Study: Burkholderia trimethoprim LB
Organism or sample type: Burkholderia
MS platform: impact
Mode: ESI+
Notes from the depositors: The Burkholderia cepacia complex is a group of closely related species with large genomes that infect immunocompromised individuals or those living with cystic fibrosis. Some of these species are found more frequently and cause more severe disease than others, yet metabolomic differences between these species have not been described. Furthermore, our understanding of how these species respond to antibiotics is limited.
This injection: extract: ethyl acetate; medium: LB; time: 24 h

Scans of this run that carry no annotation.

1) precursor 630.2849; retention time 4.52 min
264.102 (100), 265.105 (8), 386.162 (28), 386.663 (13)

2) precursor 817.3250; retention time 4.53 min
283.075 (32), 284.078 (4), 301.085 (27), 319.097 (10), 329.081 (100), 330.084 (14), 347.091 (32), 348.095 (5), 527.197 (9), 573.202 (34), 574.202 (8)

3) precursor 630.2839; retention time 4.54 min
264.102 (100), 265.104 (6), 386.162 (27), 386.663 (11), 387.165 (5)

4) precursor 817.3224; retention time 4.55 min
283.076 (37), 284.079 (7), 301.086 (30), 302.089 (4), 319.098 (14), 329.081 (100), 330.084 (16), 347.092 (32), 348.095 (5), 527.196 (8), 573.202 (34), 574.204 (11)

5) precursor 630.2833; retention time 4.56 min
264.101 (100), 265.105 (7), 386.161 (21), 386.663 (12)

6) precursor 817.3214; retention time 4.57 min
283.075 (42), 284.079 (5), 301.086 (29), 302.087 (4), 319.096 (11), 329.080 (100), 330.082 (18), 347.091 (32), 348.094 (6), 527.197 (10), 573.201 (36), 574.204 (11)

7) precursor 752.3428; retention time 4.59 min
264.101 (100), 265.103 (7), 386.161 (13), 386.663 (6), 508.222 (13), 508.724 (9)

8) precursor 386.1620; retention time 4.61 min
120.080 (10), 245.128 (11), 264.101 (100), 265.105 (8), 283.075 (23), 301.085 (15), 319.097 (7)

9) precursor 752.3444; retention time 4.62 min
264.101 (100), 265.104 (6), 386.162 (16), 386.662 (7), 508.221 (14), 508.723 (9)

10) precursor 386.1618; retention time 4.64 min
120.080 (9), 217.133 (5), 245.129 (10), 264.102 (100), 265.105 (7), 283.075 (21), 301.086 (15), 319.097 (9)

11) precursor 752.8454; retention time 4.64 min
264.102 (100), 265.104 (7), 386.162 (12), 386.664 (6), 508.222 (15), 508.724 (8)

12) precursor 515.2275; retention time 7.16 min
91.054 (10), 119.049 (30), 120.051 (5), 123.067 (17), 197.096 (28), 261.097 (6), 275.113 (6), 291.145 (100), 292.148 (19), 395.171 (53), 396.174 (11), 515.228 (70)

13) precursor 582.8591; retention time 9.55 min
395.233 (100), 395.735 (49), 396.236 (12), 404.238 (50), 404.740 (25), 405.241 (8), 582.859 (66)

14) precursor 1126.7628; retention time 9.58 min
376.259 (100), 377.263 (22), 751.510 (22), 752.513 (9)

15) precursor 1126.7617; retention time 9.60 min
376.259 (100), 377.262 (20), 751.511 (21), 752.515 (10)

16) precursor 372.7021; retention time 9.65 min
209.128 (61), 218.128 (22), 275.177 (36), 292.203 (100), 293.186 (50), 302.186 (76)

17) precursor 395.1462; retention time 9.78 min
119.049 (22), 376.258 (56), 377.263 (33), 395.147 (100)

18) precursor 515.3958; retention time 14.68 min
85.101 (6), 95.086 (5), 112.028 (31), 131.002 (16), 223.049 (25), 231.143 (41), 240.150 (5), 295.195 (22), 313.206 (14), 331.217 (8), 350.258 (100), 350.760 (42), 351.261 (12), 387.243 (20), 515.396 (35)

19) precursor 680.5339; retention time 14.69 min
231.143 (9), 350.259 (55), 350.760 (22), 351.262 (6), 353.267 (100), 354.270 (15), 515.397 (21), 515.899 (13), 516.400 (5)

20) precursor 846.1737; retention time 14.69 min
350.259 (100), 350.760 (40), 351.261 (11), 515.397 (36), 515.898 (23), 516.400 (9)

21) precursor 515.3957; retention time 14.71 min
85.101 (8), 95.086 (6), 109.101 (5), 112.028 (37), 131.001 (18), 223.049 (31), 231.143 (48), 240.148 (4), 295.194 (24), 313.205 (14), 313.275 (5), 331.216 (8), 350.258 (100), 350.759 (45), 351.261 (12), 387.242 (24), 388.244 (5), 515.396 (38)

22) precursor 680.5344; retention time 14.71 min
231.143 (10), 350.258 (56), 350.760 (24), 351.261 (5), 353.266 (100), 354.270 (15), 515.396 (23), 515.898 (14), 516.399 (6)

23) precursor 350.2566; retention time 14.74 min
95.085 (18), 112.028 (30), 131.001 (79), 149.012 (17), 239.237 (19), 295.194 (60), 313.205 (30), 313.273 (31), 350.257 (100)

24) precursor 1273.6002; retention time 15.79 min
581.242 (14), 582.245 (4), 637.305 (100), 638.308 (36), 639.311 (7), 1273.600 (41)

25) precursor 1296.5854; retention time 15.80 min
637.304 (8), 659.287 (100), 660.290 (39), 661.293 (7), 977.435 (11), 977.936 (11), 978.437 (6), 1293.080 (11), 1293.582 (12), 1294.086 (9), 1294.247 (4), 1294.587 (7), 1296.585 (37)

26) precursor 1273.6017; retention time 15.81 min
581.243 (14), 582.246 (4), 637.306 (100), 638.309 (34), 639.312 (7), 1273.603 (38)

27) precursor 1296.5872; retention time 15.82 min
637.306 (8), 659.288 (100), 660.292 (36), 661.296 (8), 977.437 (13), 977.938 (14), 978.439 (8), 1293.081 (8), 1293.586 (9), 1294.096 (8), 1294.589 (6), 1296.589 (38)

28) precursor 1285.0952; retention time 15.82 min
581.246 (9), 637.305 (100), 638.309 (34), 639.313 (8), 659.287 (55), 660.290 (19), 661.293 (4), 966.447 (8), 966.949 (10), 967.453 (6), 1273.604 (36), 1274.609 (28), 1275.612 (9), 1285.097 (18)

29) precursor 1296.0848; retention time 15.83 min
637.307 (8), 659.288 (100), 660.292 (35), 661.296 (7), 977.437 (14), 977.938 (15), 978.440 (9), 1293.087 (5), 1293.595 (7), 1294.099 (4), 1296.089 (30)

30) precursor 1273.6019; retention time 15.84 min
581.243 (13), 637.306 (100), 638.310 (34), 639.313 (7), 1273.603 (51)
